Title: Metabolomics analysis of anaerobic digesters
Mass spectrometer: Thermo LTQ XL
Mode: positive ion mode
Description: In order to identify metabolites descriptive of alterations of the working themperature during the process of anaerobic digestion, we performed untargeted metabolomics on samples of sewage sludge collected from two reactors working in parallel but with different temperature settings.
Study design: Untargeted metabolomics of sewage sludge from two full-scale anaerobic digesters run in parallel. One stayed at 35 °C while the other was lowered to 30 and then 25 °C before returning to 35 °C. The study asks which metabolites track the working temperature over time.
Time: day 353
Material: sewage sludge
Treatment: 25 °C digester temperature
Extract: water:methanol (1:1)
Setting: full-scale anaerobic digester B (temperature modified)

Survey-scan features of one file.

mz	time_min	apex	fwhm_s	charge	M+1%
222.163	23.27	1.4e4	35	-	-
64.015	23.28	2.5e5	9	-	-
164.106	23.28	5.7e4	9	-	-
81.988	23.28	2.2e4	10	-	-
96.922	23.28	1.0e4	7	-	-
268.097	23.30	2.1e4	4	-	-
114.091	23.30	1.6e4	35	-	-
406.202	23.30	1.2e4	36	-	-
356.352	23.30	9.0e3	19	-	-
60.044	23.31	3.7e5	5	-	-
123.091	23.36	3.3e5	11	-	-
164.120	23.36	8.7e3	5	-	-
79.989	23.39	4.4e5	5	-	-
165.109	23.39	1.9e5	50	-	-
199.180	23.42	9.2e3	26	-	-
60.044	23.44	3.7e5	6	-	-
167.110	23.44	8.9e3	17	-	-
64.015	23.45	2.7e5	8	-	-
81.988	23.45	1.9e4	49	-	-
325.073	23.45	1.1e4	13	-	-
300.201	23.45	8.5e3	10	-	-
325.071	23.50	8.4e3	8	-	-
153.090	23.51	5.4e4	74	-	-
164.107	23.53	5.1e4	12	-	-
164.106	23.53	4.7e4	12	-	-
79.989	23.54	4.0e5	8	-	-
286.121	23.54	1.1e4	16	-	-
123.091	23.57	2.8e5	7	-	-
117.113	23.57	8.8e4	6	-	-
88.075	23.57	6.7e4	17	-	-
60.044	23.59	4.0e5	11	1	2
64.015	23.59	2.8e5	8	-	-
95.060	23.59	9.4e3	49	-	-
64.015	23.66	2.7e5	8	-	-
326.067	23.66	1.2e4	58	-	-
123.091	23.68	2.7e5	5	-	-
288.117	23.68	1.1e4	13	-	-
391.224	23.68	9.4e3	33	-	-
325.073	23.69	1.1e4	5	-	-
112.895	23.72	2.1e4	28	-	-
164.080	23.72	1.2e4	34	-	-
158.996	23.72	9.1e3	62	-	-
268.103	23.72	8.5e3	10	-	-
60.057	23.74	1.1e4	6	-	-
286.107	23.74	1.1e4	30	-	-
268.097	23.77	1.8e4	16	-	-
267.171	23.77	8.4e3	20	-	-
286.105	23.80	9.5e3	16	-	-
166.114	23.80	9.2e3	28	-	-
79.989	23.82	4.5e5	19	1	1
60.044	23.83	3.9e5	14	-	-
104.992	23.83	1.1e4	36	-	-
124.086	23.83	1.0e4	18	-	-
164.107	23.85	4.8e4	9	-	-
192.141	23.85	2.3e4	39	-	-
164.116	23.86	1.9e4	17	-	-
124.095	23.92	1.0e4	46	-	-
105.042	23.97	1.1e4	20	-	-
96.921	23.97	1.1e4	27	-	-
56.049	24.00	9.2e3	26	-	-
64.015	24.01	2.6e5	6	-	-
146.094	24.01	1.2e4	11	-	-
146.094	24.01	1.2e4	45	-	-
268.103	24.01	8.8e3	17	-	-
325.073	24.03	1.1e4	15	-	-
79.989	24.06	4.0e5	3	-	-
74.096	24.06	7.4e4	19	-	-
164.120	24.06	8.6e3	22	-	-
60.044	24.07	3.8e5	9	1	1
64.015	24.07	2.5e5	7	-	-
164.106	24.07	4.0e4	4	-	-
59.059	24.07	3.1e4	16	-	-
79.989	24.10	4.1e5	5	-	-
123.091	24.13	2.4e5	7	-	-
120.966	24.15	1.7e4	8	-	-
104.107	24.15	9.3e3	22	-	-
60.044	24.16	3.3e5	5	-	-
123.091	24.18	2.0e5	5	-	-
81.987	24.20	1.6e4	15	-	-
124.087	24.24	9.3e3	12	-	-
64.015	24.26	2.4e5	7	-	-
268.097	24.27	1.2e4	34	-	-
79.989	24.30	4.0e5	7	-	-
112.895	24.30	3.2e4	39	-	-
164.106	24.33	3.5e4	5	-	-
144.982	24.33	8.6e3	8	-	-
60.044	24.41	3.3e5	8	-	-
287.116	24.41	5.9e4	18	-	-
96.921	24.43	1.4e4	30	-	-
286.121	24.44	8.9e3	31	-	-
79.989	24.47	3.7e5	4	-	-
83.060	24.47	9.3e3	21	-	-
81.988	24.49	1.6e4	20	-	-
79.989	24.52	4.1e5	9	-	-
64.015	24.52	2.2e5	11	-	-
114.091	24.52	1.2e4	19	-	-
268.103	24.53	8.7e3	21	-	-
64.015	24.59	2.0e5	5	-	-
124.086	24.59	1.0e4	10	-	-
105.042	24.61	1.2e4	17	-	-
287.116	24.63	4.9e4	7	-	-
164.118	24.63	8.7e3	14	-	-
64.015	24.64	2.4e5	7	-	-
81.988	24.64	1.9e4	19	-	-
286.108	24.64	9.3e3	14	-	-
164.106	24.73	2.6e4	6	-	-
79.989	24.75	4.1e5	13	-	-
178.125	24.75	8.5e3	11	-	-
64.015	24.76	2.3e5	12	-	-
325.073	24.76	1.2e4	28	-	-
60.044	24.83	3.6e5	17	-	-
